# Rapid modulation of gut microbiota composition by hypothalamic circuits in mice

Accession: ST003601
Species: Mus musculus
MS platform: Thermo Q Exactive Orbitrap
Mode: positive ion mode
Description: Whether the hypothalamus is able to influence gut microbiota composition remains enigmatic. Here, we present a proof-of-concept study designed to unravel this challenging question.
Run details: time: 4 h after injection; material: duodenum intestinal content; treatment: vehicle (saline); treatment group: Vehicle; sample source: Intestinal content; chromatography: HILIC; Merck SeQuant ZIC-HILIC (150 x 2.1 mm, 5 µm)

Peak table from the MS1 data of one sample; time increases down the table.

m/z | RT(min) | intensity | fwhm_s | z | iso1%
293.186 | 4.25 | 9.4e4 | 16 | - | -
244.081 | 4.25 | 8.9e4 | 13 | - | -
375.187 | 4.25 | 8.3e4 | 13 | - | -
348.176 | 4.25 | 7.9e4 | 13 | - | -
513.353 | 4.25 | 6.1e4 | 16 | - | -
499.291 | 4.25 | 4.9e4 | 59 | - | -
132.066 | 4.25 | 4.7e4 | 23 | - | -
238.143 | 4.25 | 4.3e4 | 23 | - | -
478.262 | 4.25 | 3.8e4 | 23 | - | -
110.054 | 4.25 | 3.8e4 | 59 | - | -
329.182 | 4.25 | 3.5e4 | 13 | - | -
400.321 | 4.25 | 3.3e4 | 23 | - | -
209.138 | 4.25 | 3.1e4 | 42 | - | -
320.160 | 4.30 | 4.6e5 | 16 | 1 | 17
60.045 | 4.30 | 4.2e5 | 36 | - | -
188.201 | 4.30 | 3.0e5 | 13 | - | -
601.355 | 4.30 | 2.6e5 | 16 | 1 | 30
226.144 | 4.30 | 1.6e5 | 16 | - | -
155.107 | 4.30 | 1.5e5 | 16 | - | -
781.380 | 4.30 | 1.4e5 | 13 | - | -
513.300 | 4.30 | 1.2e5 | 16 | - | -
417.234 | 4.30 | 9.5e4 | 13 | - | -
83.070 | 4.30 | 4.8e4 | 29 | - | -
134.071 | 4.30 | 4.2e4 | 26 | - | -
170.096 | 4.30 | 3.8e4 | 36 | - | -
208.080 | 4.30 | 3.7e4 | 13 | - | -
269.101 | 4.36 | 1.1e6 | 16 | - | -
446.399 | 4.36 | 6.7e5 | 16 | - | -
792.574 | 4.36 | 3.5e5 | 16 | 1 | 37
67.025 | 4.36 | 2.5e5 | 16 | - | -
62.060 | 4.36 | 1.7e5 | 68 | - | -
485.271 | 4.36 | 1.5e5 | 13 | - | -
332.298 | 4.36 | 1.5e5 | 16 | - | -
316.230 | 4.36 | 1.3e5 | 16 | - | -
794.589 | 4.36 | 1.3e5 | 32 | 1 | 47
204.149 | 4.36 | 1.1e5 | 13 | - | -
141.113 | 4.36 | 1.1e5 | 26 | - | -
428.250 | 4.36 | 8.3e4 | 23 | - | -
207.088 | 4.36 | 6.8e4 | 19 | - | -
790.557 | 4.36 | 6.3e4 | 19 | - | -
89.071 | 4.36 | 6.0e4 | 72 | - | -
343.197 | 4.36 | 4.7e4 | 13 | - | -
280.263 | 4.36 | 4.1e4 | 36 | - | -
112.087 | 4.36 | 4.1e4 | 55 | - | -
144.081 | 4.36 | 4.1e4 | 68 | - | -
172.206 | 4.36 | 3.7e4 | 16 | - | -
355.340 | 4.36 | 3.3e4 | 19 | - | -
444.383 | 4.41 | 9.6e5 | 23 | 1 | 33
764.544 | 4.41 | 4.1e5 | 22 | 1 | 46
60.044 | 4.41 | 3.4e5 | 13 | - | -
414.336 | 4.41 | 2.3e5 | 16 | - | -
432.383 | 4.41 | 1.7e5 | 19 | - | -
357.213 | 4.41 | 1.2e5 | 29 | - | -
196.170 | 4.41 | 7.5e4 | 16 | - | -
140.082 | 4.41 | 5.8e4 | 23 | - | -
75.100 | 4.41 | 5.6e4 | 65 | - | -
84.081 | 4.47 | 1.7e6 | 16 | - | -
766.559 | 4.47 | 8.9e5 | 32 | - | -
372.347 | 4.47 | 7.8e5 | 16 | 1 | 26
373.208 | 4.47 | 2.4e5 | 22 | - | -
197.092 | 4.47 | 1.5e5 | 13 | - | -
83.056 | 4.47 | 1.4e5 | 32 | - | -
288.199 | 4.47 | 1.4e5 | 16 | - | -
178.134 | 4.52 | 1.6e6 | 16 | 1 | 11
137.088 | 4.52 | 1.5e6 | 13 | - | -
137.037 | 4.52 | 1.0e6 | 19 | 1 | 15
137.001 | 4.52 | 9.2e5 | 22 | - | -
885.571 | 4.52 | 7.1e5 | 19 | 1 | 54
72.081 | 4.52 | 6.2e5 | 81 | 1 | 9
83.058 | 4.52 | 5.8e5 | 39 | - | -
137.034 | 4.52 | 5.6e5 | 13 | - | -
272.160 | 4.52 | 4.8e5 | 19 | - | -
137.065 | 4.52 | 3.3e5 | 19 | - | -
137.070 | 4.52 | 3.2e5 | 22 | - | -
361.171 | 4.52 | 3.0e5 | 19 | - | -
137.028 | 4.52 | 2.9e5 | 13 | - | -
883.554 | 4.52 | 2.6e5 | 16 | - | -
442.368 | 4.52 | 2.6e5 | 29 | 1 | 36
137.059 | 4.52 | 2.4e5 | 22 | - | -
148.037 | 4.52 | 2.2e5 | 29 | - | -
137.025 | 4.52 | 2.0e5 | 19 | - | -
138.030 | 4.52 | 1.7e5 | 16 | - | -
136.038 | 4.52 | 1.7e5 | 19 | - | -
92.002 | 4.52 | 1.6e5 | 13 | - | -
636.341 | 4.52 | 1.3e5 | 26 | - | -
634.327 | 4.52 | 1.1e5 | 16 | - | -
230.248 | 4.52 | 1.0e5 | 16 | - | -
345.176 | 4.52 | 7.0e4 | 29 | - | -
92.037 | 4.52 | 6.2e4 | 98 | - | -
632.364 | 4.52 | 5.9e4 | 19 | - | -
137.003 | 4.57 | 1.5e6 | 19 | - | -
274.081 | 4.57 | 1.1e6 | 13 | - | -
137.054 | 4.57 | 1.0e6 | 9 | - | -
154.072 | 4.57 | 7.3e5 | 19 | - | -
110.035 | 4.57 | 6.2e5 | 16 | - | -
159.028 | 4.57 | 4.9e5 | 22 | - | -
119.035 | 4.57 | 4.8e5 | 16 | - | -
342.300 | 4.57 | 3.3e5 | 19 | 1 | 21
160.062 | 4.57 | 2.3e5 | 19 | - | -
67.029 | 4.57 | 2.0e5 | 16 | - | -
68.270 | 4.57 | 1.7e5 | 13 | - | -
135.066 | 4.57 | 1.6e5 | 13 | - | -
182.104 | 4.57 | 1.3e5 | 19 | - | -
197.078 | 4.57 | 1.3e5 | 16 | - | -
119.033 | 4.57 | 1.3e5 | 16 | - | -
290.134 | 4.57 | 1.1e5 | 19 | - | -
94.040 | 4.57 | 9.8e4 | 13 | - | -
268.140 | 4.57 | 6.2e4 | 22 | - | -
87.055 | 4.57 | 4.8e4 | 107 | - | -
137.039 | 4.63 | 1.6e6 | 19 | 1 | 10
480.354 | 4.63 | 1.5e6 | 16 | 1 | 31
137.090 | 4.63 | 1.3e6 | 16 | - | -
137.056 | 4.63 | 7.5e5 | 19 | - | -
60.045 | 4.63 | 5.0e5 | 32 | - | -
650.321 | 4.63 | 4.9e5 | 22 | 1 | 39
250.104 | 4.63 | 3.3e5 | 22 | - | -
175.002 | 4.63 | 2.6e5 | 16 | - | -
137.031 | 4.63 | 2.5e5 | 16 | - | -
324.289 | 4.63 | 1.5e5 | 19 | - | -
440.352 | 4.63 | 1.1e5 | 16 | - | -
84.066 | 4.63 | 9.3e4 | 62 | - | -
71.060 | 4.63 | 5.0e4 | 104 | - | -
652.337 | 4.68 | 7.3e5 | 19 | 1 | 38
84.057 | 4.68 | 7.0e5 | 81 | - | -
767.562 | 4.68 | 3.5e5 | 39 | 1 | 44
300.289 | 4.68 | 2.5e5 | 19 | - | -
166.081 | 4.68 | 1.0e5 | 62 | - | -
195.149 | 4.68 | 1.0e5 | 13 | - | -
488.271 | 4.68 | 8.5e4 | 16 | - | -
150.078 | 4.68 | 7.5e4 | 26 | - | -
198.098 | 4.68 | 6.5e4 | 19 | - | -
749.530 | 4.68 | 6.5e4 | 26 | - | -
81.025 | 4.68 | 5.2e4 | 199 | - | -
93.045 | 4.68 | 5.0e4 | 160 | - | -
84.081 | 4.73 | 1.9e6 | 16 | - | -
74.096 | 4.73 | 1.1e6 | 46 | 1 | 5
182.154 | 4.73 | 6.9e5 | 16 | 1 | 12
430.368 | 4.73 | 6.0e5 | 16 | 1 | 32
150.128 | 4.73 | 4.3e5 | 13 | - | -
67.042 | 4.73 | 3.6e5 | 85 | - | -
272.100 | 4.73 | 3.5e5 | 13 | - | -
330.300 | 4.73 | 3.0e5 | 16 | - | -
105.042 | 4.73 | 2.1e5 | 78 | - | -
218.139 | 4.73 | 2.0e5 | 13 | - | -
387.224 | 4.73 | 1.8e5 | 26 | - | -
79.990 | 4.73 | 1.7e5 | 45 | - | -
397.244 | 4.73 | 1.7e5 | 16 | - | -
115.123 | 4.73 | 1.5e5 | 13 | - | -
513.267 | 4.73 | 1.4e5 | 16 | - | -
86.096 | 4.73 | 1.3e5 | 114 | - | -
282.279 | 4.73 | 1.2e5 | 58 | - | -
518.282 | 4.73 | 1.1e5 | 13 | - | -
128.082 | 4.73 | 8.4e4 | 26 | - | -
117.074 | 4.73 | 8.0e4 | 58 | - | -
96.057 | 4.73 | 7.8e4 | 52 | - | -
284.081 | 4.73 | 6.8e4 | 13 | - | -
521.512 | 4.73 | 5.9e4 | 36 | - | -
566.228 | 4.73 | 5.5e4 | 20 | - | -
222.106 | 4.73 | 4.4e4 | 26 | - | -
86.024 | 4.73 | 4.2e4 | 30 | - | -
97.040 | 4.73 | 4.0e4 | 23 | - | -
446.399 | 4.79 | 1.4e6 | 16 | 1 | 31
100.076 | 4.79 | 1.3e6 | 78 | - | -
104.071 | 4.79 | 7.0e5 | 94 | - | -
83.058 | 4.79 | 5.4e5 | 45 | - | -
369.213 | 4.79 | 3.6e5 | 20 | 1 | 21
98.060 | 4.79 | 3.0e5 | 150 | - | -
180.138 | 4.79 | 2.3e5 | 49 | - | -
84.044 | 4.79 | 1.5e5 | 101 | - | -
138.128 | 4.79 | 1.0e5 | 16 | - | -
70.065 | 4.79 | 8.5e4 | 91 | - | -
458.362 | 4.79 | 8.0e4 | 20 | - | -
302.171 | 4.79 | 8.0e4 | 16 | - | -
258.145 | 4.79 | 7.8e4 | 20 | - | -
126.066 | 4.79 | 6.8e4 | 53 | - | -
228.196 | 4.79 | 6.8e4 | 56 | - | -
181.133 | 4.79 | 6.7e4 | 52 | - | -
147.984 | 4.79 | 6.7e4 | 16 | - | -
112.076 | 4.79 | 5.6e4 | 104 | - | -
250.092 | 4.79 | 5.4e4 | 13 | - | -
173.107 | 4.79 | 5.2e4 | 13 | - | -
116.107 | 4.79 | 5.0e4 | 111 | - | -
238.099 | 4.79 | 5.0e4 | 26 | - | -
105.070 | 4.79 | 4.5e4 | 30 | - | -
416.352 | 4.79 | 4.3e4 | 13 | - | -
226.165 | 4.79 | 3.7e4 | 20 | - | -
69.045 | 4.79 | 3.4e4 | 26 | - | -
130.050 | 4.84 | 1.0e6 | 20 | - | -
88.039 | 4.84 | 7.5e5 | 78 | - | -
88.076 | 4.84 | 4.2e5 | 33 | - | -
340.125 | 4.84 | 3.4e5 | 13 | - | -
532.313 | 4.84 | 2.9e5 | 52 | - | -
172.060 | 4.84 | 2.5e5 | 13 | - | -
676.366 | 4.84 | 2.5e5 | 16 | 1 | 41
122.027 | 4.84 | 1.6e5 | 30 | - | -
428.352 | 4.84 | 1.6e5 | 23 | 1 | 28
141.114 | 4.84 | 1.6e5 | 32 | - | -
171.076 | 4.84 | 1.5e5 | 13 | - | -
123.085 | 4.84 | 1.4e5 | 52 | - | -
690.507 | 4.84 | 1.3e5 | 23 | 1 | 29
